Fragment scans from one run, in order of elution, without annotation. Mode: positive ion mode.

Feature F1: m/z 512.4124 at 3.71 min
strong (>30%): 177.0888 133.0561 89.0234
medium (5-30%): 510.3316 496.3799 327.1884 184.0482 123.0471 104.0717 85.0633

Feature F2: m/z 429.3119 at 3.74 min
strong (>30%): 429.3133
weak (<5%): 427.3002 366.3993 271.1354 165.0647 135.0873 134.0377 123.0488 121.0335 69.0280

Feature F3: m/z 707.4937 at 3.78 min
strong (>30%): 707.4933
medium (5-30%): 355.2728
weak (<5%): 705.4763 705.4213 705.3112 704.4810 369.2561 267.1517 151.0840 89.0237

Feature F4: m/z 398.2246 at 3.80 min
strong (>30%): 398.2244 268.0796 240.0840 148.9953
medium (5-30%): 296.1140 269.0855 267.0719 266.0656 252.0487 239.0753

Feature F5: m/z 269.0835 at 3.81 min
strong (>30%): 269.0838 241.0501 225.0166 213.0163
medium (5-30%): 253.0515 242.0554 240.0412 226.0245 212.0066 197.0180

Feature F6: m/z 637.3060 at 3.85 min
strong (>30%): 582.2452 581.2417 525.1765 393.0780 337.0123
medium (5-30%): 637.3063 526.1806 469.1127 394.0822 147.0891

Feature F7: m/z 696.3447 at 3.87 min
strong (>30%): 659.2878 637.3066 582.2446 581.2413
medium (5-30%): 660.2938 638.3101 526.1803 525.1771 393.0786 337.0112

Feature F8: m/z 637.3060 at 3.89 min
strong (>30%): 634.4583 582.2449 581.2422 525.1769 393.0783 337.0120
medium (5-30%): 637.3073 635.4622 526.1810 147.0878

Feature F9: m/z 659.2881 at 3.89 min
strong (>30%): 659.2878
medium (5-30%): 657.4114 656.4393 639.3217 583.2452 495.2684 379.2647 359.2485 323.1395 278.1785

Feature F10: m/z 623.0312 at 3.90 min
strong (>30%): 623.0319 621.3107 558.0121 540.0033 477.9846
medium (5-30%): 565.2434 475.9875 455.9821 433.1482 393.9631

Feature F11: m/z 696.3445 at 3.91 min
strong (>30%): 693.4560 659.2932 637.3072 581.2428
medium (5-30%): 694.4561 638.3101 582.2404 525.1760 337.0096 171.1106

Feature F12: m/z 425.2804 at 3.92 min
strong (>30%): 425.2808
weak (<5%): 423.2808 371.2159 257.1182 148.9957 135.0914 133.0733 133.0352 105.0355 85.0645

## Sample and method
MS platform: impact HD
Run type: medium control
Material: culture supernatant (exometabolome)
Extract: methanol; C18 solid phase extraction
Dataset: Pseudo-nitzschia multistriata
Tags: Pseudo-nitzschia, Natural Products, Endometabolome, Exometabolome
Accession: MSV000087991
